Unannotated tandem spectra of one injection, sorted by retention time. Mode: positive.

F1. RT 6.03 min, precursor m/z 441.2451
93.0705 250
126.0548 267
127.1475 307
133.0954 273
144.0753 273
166.0882 312
177.1092 284
199.1318 261
209.1251 267
227.1084 307
243.1241 489
254.1398 324
262.1265 284
275.1101 250
286.0533 352
303.9169 267
351.1795 250
363.2527 255
367.2058 318
369.6527 273
371.1629 517
391.2755 392
396.2789 250
408.2548 301
430.2712 255
431.2707 250
438.2577 999
439.1440 290

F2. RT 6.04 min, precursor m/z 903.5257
132.0796 279
159.0976 279
159.9673 314
165.0858 314
177.1140 405
184.1074 279
204.1334 307
214.1131 328
273.2187 321
291.2262 468
293.2163 279
327.1340 321
356.9086 314
371.1809 321
443.2091 300
588.3213 370
618.9161 286
675.2924 412
738.2834 328
771.4637 321
792.4440 328
799.1470 321
816.3408 314
898.9583 286
899.6085 999
900.6076 482
900.7670 286
901.6186 391

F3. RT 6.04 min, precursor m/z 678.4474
121.0668 492
133.0843 603
134.0930 395
161.0565 291
165.0912 354
182.0878 347
208.1335 305
209.1223 298
233.1522 305
251.1790 291
263.1650 367
265.1801 375
273.2253 333
291.2349 298
298.9347 319
327.2060 361
350.1584 367
403.2780 291
465.1081 326
507.3119 291
555.3928 340
555.7399 312
640.4031 367
644.5797 305
654.2661 333
661.4520 479
661.4648 999
675.3583 305

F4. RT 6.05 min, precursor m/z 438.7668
119.0846 251
121.0646 389
133.0856 230
145.0228 302
159.0650 230
166.0904 230
177.1128 241
184.9833 246
191.1041 246
226.9585 241
232.1275 292
244.1389 333
254.1398 241
271.1502 394
275.1959 266
276.1640 251
311.1937 261
331.1597 246
351.1758 246
353.1738 266
367.1985 963
371.1625 712
373.1658 323
414.0149 271
416.2388 712
430.2731 999
437.2335 686
438.7621 451

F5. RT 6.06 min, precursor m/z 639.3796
132.0842 753
171.1193 782
177.1141 738
207.0755 637
271.1569 782
276.1245 695
329.8501 637
364.9047 666
368.1278 637
407.1358 652
417.0616 753
459.2130 637
495.2379 680
496.2834 884
501.2166 652
503.2179 710
508.2493 738
515.2000 652
520.2488 637
521.1162 652
531.8696 666
550.2211 695
567.3978 840
581.2809 724
586.1466 695
591.5117 768
616.2014 652
618.4238 999

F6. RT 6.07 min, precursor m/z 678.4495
121.0669 407
147.0816 353
148.0050 353
148.0800 369
159.1002 353
163.1175 346
173.0589 346
177.1125 546
207.1414 353
208.1422 353
242.9247 407
247.0800 331
247.2017 853
248.2038 577
291.2316 769
292.2290 338
297.1724 346
349.1762 999
350.1587 377
427.2303 407
435.2018 346
462.3143 338
542.2740 346
564.8409 338
614.7498 392
617.7337 407
661.4476 507
662.4457 469

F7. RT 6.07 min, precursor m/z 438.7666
121.0712 196
127.1491 213
133.0856 393
147.0768 201
165.0912 192
166.0498 201
177.1114 295
186.0894 196
188.0955 201
199.1235 209
210.1143 444
218.0947 192
221.1441 201
271.1504 209
273.0971 269
287.1416 222
289.2057 239
306.2877 239
317.2186 209
367.2030 196
371.1590 563
372.1978 209
377.2288 218
415.2023 248
428.2922 201
430.2699 632
430.7779 627
437.2394 999

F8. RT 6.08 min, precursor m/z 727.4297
147.0769 282
166.0295 339
183.0938 320
243.1252 410
271.1499 275
274.1344 282
291.2374 359
331.1725 288
520.8216 314
522.8218 333
565.2485 282
583.7456 365
641.3483 999
645.7889 333
686.3433 275
723.5067 966
724.5137 589

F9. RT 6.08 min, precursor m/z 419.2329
121.0626 274
127.0333 193
139.0725 218
165.0927 197
177.1143 181
183.1046 169
188.1053 234
210.1195 177
211.1304 169
248.1325 177
261.0905 210
262.1205 177
302.1368 193
350.1330 210
352.1878 193
353.2193 266
360.1762 173
375.1758 169
379.6683 238
379.9475 181
393.8746 181
402.2163 214
407.2105 169
416.2383 999
416.7433 548
417.1393 258
417.2125 306

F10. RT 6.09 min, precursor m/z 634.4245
117.0930 354
119.0826 363
133.0766 354
213.1100 395
247.2024 862
247.7816 346
291.2292 338
294.9436 370
361.2194 653
362.9248 459
365.1142 346
367.2468 403
394.2262 338
419.2637 411
428.2227 491
430.9615 338
492.3550 363
507.1335 354
529.3262 395
534.7058 354
574.2070 354
580.3080 379
593.2852 346
596.9408 346
602.2572 346
617.4200 999
623.3710 370
632.3367 403

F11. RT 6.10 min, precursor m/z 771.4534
767.5336 999
768.5367 561

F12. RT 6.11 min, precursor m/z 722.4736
133.0851 596
145.1069 239
149.0981 341
166.1164 285
175.1519 255
177.1096 265
179.1434 372
223.1732 270
226.9517 270
247.2069 999
248.2065 285
253.0943 245
289.9815 239
291.2362 326
292.2374 275
335.9175 229
339.2009 260
353.2154 275
371.1638 515
403.2345 239
560.2724 229
580.3270 285
621.1220 250
641.3585 484
705.4768 413
706.4849 306
709.5911 316
719.3362 347

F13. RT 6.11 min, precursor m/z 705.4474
127.1522 421
132.0775 429
133.0847 999
138.1002 482
145.0973 456
175.0993 500
177.1134 456
192.1457 438
221.1424 438
231.1483 429
247.2041 789
255.1590 631
265.1659 754
291.2311 920
309.1977 429
322.2540 429
335.2563 535
336.2495 719
371.1507 517
415.2635 438
441.3138 456
486.3501 438
528.2002 447
579.3321 508
580.3701 543
607.4204 482
661.1620 465
661.4420 535

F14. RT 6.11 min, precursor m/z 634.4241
131.0731 356
156.0651 356
177.1089 318
209.1181 325
220.9313 364
221.1088 442
227.1267 310
253.0531 318
255.1627 341
265.1577 558
301.2172 380
308.1995 418
315.1664 333
317.2365 426
335.2620 426
345.1830 472
347.1824 325
371.1598 411
403.2345 380
407.3294 364
430.7714 356
465.1989 333
492.3681 349
501.1146 333
597.2761 364
617.4273 999
618.4242 643
631.2310 472

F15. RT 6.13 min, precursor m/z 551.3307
156.0673 599
169.0845 520
169.1207 599
171.0621 999
206.0402 546
215.0993 613
219.1659 560
239.1617 533
244.1388 560
247.2053 613
258.1435 639
259.1100 520
266.1437 533
276.9718 599
287.1447 573
301.1446 533
303.1579 679
335.2466 586
344.8021 533
424.9055 599
449.2124 653
451.7340 786
479.2454 533
483.8779 626
493.7820 560
504.2555 560
517.2169 586
523.2385 586

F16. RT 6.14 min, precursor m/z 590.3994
111.0382 472
121.0691 527
121.1041 417
133.0852 560
151.0737 472
177.1142 472
178.1087 571
181.1359 483
206.1231 428
229.8731 538
247.2036 856
248.2139 483
267.1608 483
291.2320 780
292.2380 549
302.1435 450
319.1214 450
371.1634 439
401.1511 483
434.8326 428
447.2619 483
449.3221 428
527.1440 483
566.6730 428
569.2294 450
573.3982 999
574.3950 626
574.4737 505

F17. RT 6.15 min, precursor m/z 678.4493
88.1084 192
121.0629 343
121.0974 159
127.1533 183
133.0835 337
134.0929 153
145.0611 174
149.0977 153
161.0943 174
165.0881 192
177.1155 229
191.1440 253
193.1674 162
221.1438 280
227.1233 162
243.1199 220
247.2026 686
291.2310 445
292.2351 388
331.1703 217
419.2214 192
555.2809 274
589.7168 150
597.3272 541
598.3503 159
661.4511 999
662.4569 505
663.4640 286

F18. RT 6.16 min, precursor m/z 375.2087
111.0548 353
121.0996 287
127.0510 353
133.0970 326
141.1096 294
144.0633 379
158.9595 268
166.0727 372
170.0946 255
183.1015 274
243.1138 268
247.2143 320
249.1173 346
251.1347 242
258.1208 359
284.2720 326
285.1754 340
304.8854 287
315.1800 248
328.6906 314
341.2559 248
347.8644 235
359.2733 242
367.1926 294
372.2176 320
372.7147 999
373.1577 444
373.2255 542

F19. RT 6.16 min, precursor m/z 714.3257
190.0518 692
191.0380 845
196.0992 749
209.0934 980
276.2664 730
280.1367 961
281.1409 961
374.9014 692
377.2671 826
381.0059 730
398.2818 692
424.8885 749
455.8242 730
486.1825 884
492.8972 711
522.7615 903
569.9172 903
570.4399 711
575.1360 730
603.0962 788
630.3002 826
634.0479 749
645.0898 788
669.6824 768
682.3793 749
689.2540 999
694.3417 749
711.4889 730

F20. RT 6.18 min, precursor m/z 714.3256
207.0723 493
236.9015 468
246.1297 543
288.9245 531
309.2198 759
362.9338 480
372.1666 518
393.3485 645
404.9178 632
406.8422 569
419.1852 506
441.2669 569
447.1093 480
457.2400 455
499.6844 506
501.2204 493
511.9252 493
551.7635 683
619.2572 695
660.5006 619
672.2544 645
682.4213 632
685.8463 518
698.9532 582
705.0220 582
705.3391 582
710.3955 556
711.3627 999

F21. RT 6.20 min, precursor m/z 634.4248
121.0652 125
127.1430 88
133.0848 228
134.0905 91
165.0916 192
166.0884 97
177.1110 174
186.0810 88
247.2047 675
248.2110 138
265.1614 106
271.1480 92
273.2205 99
289.2494 84
291.2299 533
307.2563 84
362.9425 113
375.1880 130
391.1978 89
491.2838 125
513.2701 95
529.3019 103
553.2950 241
573.3971 111
617.4238 999
618.4287 572
619.4205 294
620.4527 99

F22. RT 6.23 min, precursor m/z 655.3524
136.0822 691
148.0388 506
188.1173 605
193.1564 481
200.9529 530
215.0635 530
226.9436 469
264.9955 592
288.9214 617
402.8665 481
441.2883 481
477.7205 580
481.9315 506
524.2280 493
526.7051 580
531.7731 679
544.6678 715
550.2413 518
551.2408 605
568.1849 481
569.2479 605
595.8610 728
611.4138 543
637.5107 506
649.2314 506
652.3892 999
653.3776 827
653.7980 555

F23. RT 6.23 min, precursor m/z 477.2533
167.0797 766
175.0543 821
178.0502 657
207.1041 725
226.9465 493
258.8600 561
291.2025 520
306.1022 534
325.1538 534
351.1212 520
401.1149 616
410.7335 671
419.2223 548
424.6591 506
431.2584 999
439.2297 698
441.2652 548
443.2721 561
461.2779 698
472.2902 753
474.2780 657
474.7499 643
475.2661 561
475.3016 548
475.3702 588

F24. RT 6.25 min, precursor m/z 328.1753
111.1200 888
121.1041 777
129.9908 555
151.0810 840
187.1442 634
189.0495 650
199.1432 555
207.0555 809
218.0918 682
221.0683 999
226.1709 634
233.0667 539
249.1050 904
277.1127 460
286.3094 571
296.0756 793

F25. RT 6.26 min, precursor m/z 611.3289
136.0358 696
243.1140 590
293.9120 651
306.9394 560
321.1295 575
328.1933 893
329.1566 545
341.3556 545
354.2258 605
393.2149 757
423.2170 636
441.2550 545
441.2968 817
445.3277 545
455.3193 560
460.2756 666
465.3402 590
508.7700 575
509.2190 636
544.8817 605
555.2244 620
562.8233 590
564.8363 575
580.2979 787
594.0895 620
597.2854 636
607.3759 772
609.3649 999

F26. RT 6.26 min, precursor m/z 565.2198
173.0773 392
193.0874 408
217.0292 368
226.9573 455
271.1373 320
295.9489 352
326.2566 368
362.9230 575
363.2150 312
426.8890 384
447.2910 415
450.2294 320
471.2574 424
483.1907 320
493.2276 687
508.2090 344
521.2037 511
521.6661 320
522.2200 999
528.0992 296
535.1978 328
535.2484 312
536.2436 304
546.2808 448
550.2200 439
551.2172 304
563.2955 328
563.3548 439

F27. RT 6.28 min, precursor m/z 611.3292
121.0253 589
150.0190 679
257.0385 640
265.9685 512
274.1079 525
303.1337 576
317.2092 576
340.1876 487
356.2740 512
378.1767 538
406.7026 512
479.2489 666
497.2463 551
511.8588 487
523.2767 679
524.2468 512
566.2612 640
567.2556 564
567.3145 922
567.9863 525
570.7642 525
573.3679 743
596.2526 832
597.2789 999
597.3199 781
608.2839 487
608.3936 807
609.2382 487

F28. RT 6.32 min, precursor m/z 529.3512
115.0734 135
121.0641 123
122.0695 155
129.0900 132
133.0864 380
147.0841 146
149.1070 98
164.1244 78
164.8543 83
165.0914 208
166.0959 89
167.0874 93
177.1129 290
209.1156 294
222.1425 141
235.1377 83
247.2062 204
248.2144 107
271.9538 80
291.2293 352
292.2337 202
298.1714 121
315.1837 103
335.2588 348
336.2599 129
403.2302 999
404.2341 351
441.3162 86

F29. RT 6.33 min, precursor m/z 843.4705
134.0216 505
204.0624 444
226.9585 495
237.2235 363
253.1637 374
259.1162 414
368.6854 464
371.1656 434
411.0965 424
420.2090 505
421.2213 394
475.1359 404
518.8018 414
539.3120 363
621.0717 464
653.0604 394
654.2204 566
664.3223 999
759.9778 444
771.4693 586
773.4799 384
788.5946 363
789.3660 474
797.8032 636
797.9606 626
839.5623 666
840.7947 374
841.4064 414

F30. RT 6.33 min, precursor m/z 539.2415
227.1655 312
252.1641 396
318.1939 354
370.1848 319
392.2091 340
411.4678 305
434.2495 423
435.2480 555
443.2176 319
448.2215 375
459.1787 305
474.7282 305
476.2553 375
477.2552 333
479.0349 305
487.0521 319
493.2534 770
495.2616 333
507.2044 333
507.5092 305
508.5049 389
511.2698 562
512.2902 347
520.2124 326
521.2537 999
536.3260 312
537.3339 846
537.3799 458

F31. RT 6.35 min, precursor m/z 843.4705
95.0838 672
158.9634 981
206.0487 745
215.0840 763
217.0820 854
226.9510 799
235.1988 745
239.1831 690
242.9216 727
269.1355 999
312.0543 817
313.2788 817
358.1882 999
360.9278 672
372.1633 817
389.1725 817
496.2524 690
610.4646 690
658.2231 745
682.3286 690
709.7231 708
744.2709 836
772.5157 708
796.4381 727
813.3247 690
814.3353 799
839.5408 799
841.5798 708

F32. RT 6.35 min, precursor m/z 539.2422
147.0719 609
156.1420 400
206.0830 409
269.2074 373
283.1661 400
299.2653 381
312.8739 381
331.1996 536
359.1756 500
365.8557 427
381.1466 454
390.2332 454
423.2103 409
437.2177 391
445.1050 436
447.2194 672
465.2242 490
474.2515 391
493.2610 999
493.3794 436
494.2671 400
496.8865 590
512.2584 536
521.2512 808
522.2576 754
536.6304 463
537.3415 908
537.3775 400

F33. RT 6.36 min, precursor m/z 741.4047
133.9825 555
137.0986 652
165.1637 527
211.1214 707
235.1682 999
270.1518 597
288.9181 638
302.1537 527
319.1603 527
356.2211 513
371.8869 500
375.1985 555
377.8823 527
403.0823 583
412.8699 666
443.3099 541
447.2278 569
477.1118 610
485.8057 513
537.3314 500
547.1648 583
612.2557 513
647.0075 527
649.1049 500
735.8471 541
737.9702 527
739.3702 500
739.4572 985

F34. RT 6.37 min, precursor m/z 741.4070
151.0371 762
158.9673 897
163.0403 897
183.1880 694
232.0932 660
269.1292 762
284.9070 627
287.1081 728
288.9183 627
303.1476 711
315.2229 830
319.1712 745
337.2063 779
337.2355 677
367.1856 711
410.8347 762
449.8877 677
510.2616 643
563.3950 745
577.3154 711
594.4779 677
606.3810 643
637.4058 999
639.2662 694
647.3674 779
687.5113 660
738.5033 745
739.2147 745

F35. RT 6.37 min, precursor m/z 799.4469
131.0685 694
315.0392 745
380.1607 661
385.6983 847
386.2379 678
387.1223 729
393.3138 898
403.1385 661
404.9507 644
463.1922 678
568.7358 678
574.0208 864
596.8676 999
611.3307 813
634.3798 711
637.3556 745
664.9951 678
665.7189 711
707.3599 796
712.9666 830
714.4127 711
727.4657 711
727.8529 779
728.4651 644
733.9756 661
795.5111 644
796.3881 694
796.8768 694

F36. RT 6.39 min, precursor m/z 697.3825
100.1125 634
256.9587 666
258.1819 634
271.1538 745
293.6973 824
338.8601 586
373.2239 808
400.0518 967
404.2261 793
419.1738 618
424.8891 523
443.8802 697
492.8759 634
513.8417 555
591.7880 555
592.9262 793
618.4218 586
620.7599 571
625.3173 793
655.3464 682
662.7543 634
672.3900 571
681.3486 697
693.4532 999
694.3271 618
694.4839 428
695.4319 666

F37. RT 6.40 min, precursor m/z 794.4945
109.1049 221
132.0820 237
135.0790 326
158.9673 265
183.0991 237
226.0842 287
259.1646 293
262.0720 254
277.2188 282
291.2268 270
365.1444 259
419.1779 309
438.2589 232
497.3572 248
566.2232 276
585.6797 243
597.2543 265
610.3028 248
641.2804 276
645.0504 265
647.2560 232
727.4523 232
732.3859 254
753.1472 232
790.4294 259
791.5605 955
792.0752 304
792.5687 999

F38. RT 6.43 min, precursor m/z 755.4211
109.1047 838
133.0971 677
149.1303 661
158.9642 612
226.9595 741
230.1414 612
234.1955 725
239.0567 612
245.1504 870
256.1454 789
271.1403 661
279.1583 934
293.1582 725
322.8896 612
383.8707 612
419.1935 773
422.2304 693
425.1839 789
510.8858 822
511.1872 661
515.1769 709
618.8415 999
667.7731 999
683.4630 612
706.8306 612
752.4788 661
752.5196 773
753.9161 628

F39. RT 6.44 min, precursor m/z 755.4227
166.0932 470
226.9703 450
271.1009 441
276.2068 539
278.2180 411
287.1480 441
288.9279 549
323.2258 450
360.2207 411
361.1680 578
361.2109 509
480.8656 500
524.7380 421
619.8270 509
644.7612 509
657.0530 647
667.1509 441
670.2076 480
684.4482 578
701.0647 431
713.9592 431
728.8344 460
735.9164 460
750.4939 500
751.4918 999
752.4888 970
752.5195 656
753.5664 431

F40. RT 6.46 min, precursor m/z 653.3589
120.0791 423
243.9369 384
286.1072 538
294.0961 480
299.9334 365
312.1526 442
326.8965 384
357.1944 471
359.1830 375
375.2061 432
379.1211 384
464.2116 442
466.8136 500
477.7204 394
478.1467 413
505.2297 538
519.1961 452
521.0251 384
557.2798 432
573.4529 547
589.2098 384
616.4728 423
618.7033 538
649.4412 384
650.2865 471
650.4645 999
651.2663 423
651.4019 480

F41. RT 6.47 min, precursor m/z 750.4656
61.0176 513
111.0444 526
158.9872 683
177.1087 552
188.1445 513
221.1411 578
223.1253 644
233.1932 999
234.1956 670
251.1664 578
277.2168 631
295.1003 500
357.1982 513
359.1679 500
389.1606 513
439.2547 657
443.7036 591
480.8573 500
569.7988 618
601.1579 526
605.3663 565
637.0434 539
641.1789 500
662.8304 578
683.4450 513
701.2971 565
748.3643 513
748.4079 605

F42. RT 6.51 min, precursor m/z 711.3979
147.1177 573
183.1016 658
214.1189 512
277.2220 561
285.1315 548
329.1601 719
334.0414 585
354.8701 524
357.9019 609
364.2814 597
492.2881 524
535.3955 536
553.9353 548
612.3047 585
613.3837 731
613.8076 536
621.7415 597
640.3377 512
675.3701 512
690.4515 670
707.3885 829
707.4807 999
708.1703 536
708.4344 914
708.4821 853
709.3094 548
709.4416 646
709.4851 719

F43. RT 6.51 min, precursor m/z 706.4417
147.0791 351
151.1152 405
175.0964 441
226.9561 360
233.1924 999
237.1193 369
247.2114 396
259.1611 477
277.2094 369
280.9135 432
299.1860 360
387.2119 450
453.3382 360
461.2450 360
479.2179 360
502.9065 396
513.2775 378
535.5751 396
582.2455 405
596.2837 441
620.2933 360
659.0649 378
662.4463 369
686.4048 387
689.4579 369
696.9929 432
702.4518 396
703.3910 729

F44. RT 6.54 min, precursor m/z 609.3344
110.9816 258
134.0955 367
155.0648 230
158.9623 310
159.1179 304
169.1078 350
183.1045 321
184.0725 253
185.0945 230
229.1466 235
255.0927 253
257.0927 333
268.1148 327
276.2040 253
287.1014 247
301.6940 264
330.2589 275
336.9213 258
359.2174 258
399.8289 247
451.1549 253
454.1695 241
486.8549 281
532.3383 264
603.2732 235
605.4324 241
606.4248 999
607.4200 379

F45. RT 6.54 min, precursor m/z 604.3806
158.9623 695
183.1045 762
205.1186 644
221.1325 627
233.1859 627
264.2738 627
283.9706 627
295.2272 830
317.1444 627
321.2366 999
366.2557 728
380.1452 627
381.2208 914
400.9240 847
449.0017 711
456.1395 695
470.1437 813
474.3039 627
475.2796 880
489.9467 728
518.4760 660
559.3683 711
560.2864 779
568.1854 813
583.1973 644
585.3138 660
587.3362 660
587.3731 880

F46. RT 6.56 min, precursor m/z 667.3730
128.9582 500
131.1642 901
147.1178 555
153.0565 819
159.1228 846
176.1461 597
219.1216 513
255.0926 513
356.1761 763
360.1834 513
385.1824 569
397.9249 527
402.0961 513
470.7434 652
485.1042 500
492.3148 500
507.3032 500
509.2234 624
541.1161 527
542.1953 527
563.1538 500
563.2482 513
568.2657 555
596.2693 638
626.4348 610
664.3380 527
664.4615 999
665.4874 583

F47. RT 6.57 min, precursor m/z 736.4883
133.0879 692
137.0567 788
158.9622 768
230.9726 845
242.9310 692
261.2238 999
327.9338 845
328.1428 826
361.0337 730
366.9375 845
397.2543 941
417.0901 692
443.1591 884
466.8955 711
466.9772 999
480.7397 730
533.9048 692
545.1279 749
546.2994 749
551.3111 711
554.3900 730
582.2458 922
583.1297 711
609.3147 749
613.1671 807
671.5797 730
688.5549 961
734.4929 788

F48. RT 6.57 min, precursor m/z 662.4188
107.0875 552
117.0951 437
133.0833 406
133.9963 447
154.0553 427
175.1044 427
226.9564 406
277.2199 531
318.0840 552
321.8824 427
331.9099 437
336.2055 510
352.2882 437
353.1703 552
358.1468 541
362.9192 406
370.1352 447
375.2525 614
381.3488 489
382.3131 468
396.9569 500
397.2067 999
453.3299 406
527.2078 437
546.9880 489
623.0900 427
636.9534 468
645.4156 583

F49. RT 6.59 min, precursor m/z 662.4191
107.9665 661
119.0845 732
121.0667 774
139.0701 704
177.1324 577
200.1130 704
227.1983 661
233.1891 999
234.2077 577
243.1293 577
277.2232 774
291.2294 675
303.2302 619
360.2132 577
363.1880 619
389.1761 704
392.2010 732
417.2197 577
435.8909 591
441.8776 633
453.3336 704
487.9173 591
531.1305 802
533.2974 689
553.2233 619
555.2941 661
626.4839 718
660.1941 591

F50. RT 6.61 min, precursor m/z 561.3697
104.0572 523
128.0512 808
133.0970 559
133.9847 701
171.0983 547
175.1437 571
177.1140 511
179.1298 737
183.0612 832
197.9736 630
252.1703 571
270.1516 701
277.2140 523
287.1010 547
288.9269 999
299.0999 606
321.2433 678
322.2500 618
344.0114 511
403.2357 595
425.2046 535
428.2631 523
492.8134 725
497.8226 535
498.1997 523
514.7210 654
529.3297 547
543.3497 725

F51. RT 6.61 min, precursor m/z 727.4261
105.0726 677
166.1472 725
205.1241 677
260.9164 677
262.9390 645
301.9391 854
371.1578 838
382.2778 628
386.1904 661
400.1110 580
409.0572 709
464.9149 693
478.7125 886
528.0302 596
537.8155 645
560.2009 693
563.1817 628
564.8074 709
589.4947 613
591.1386 596
633.2466 661
640.0052 677
650.2661 677
672.2498 999
699.3273 645
709.3409 645
711.4626 613
723.5149 596

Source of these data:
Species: Cyanobacteria
MS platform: maXis
Preparation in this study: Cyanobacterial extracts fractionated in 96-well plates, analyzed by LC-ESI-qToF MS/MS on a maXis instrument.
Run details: method: LC-ESI-qToF MS/MS, maXis
Dataset: Cyanobacteria
Repository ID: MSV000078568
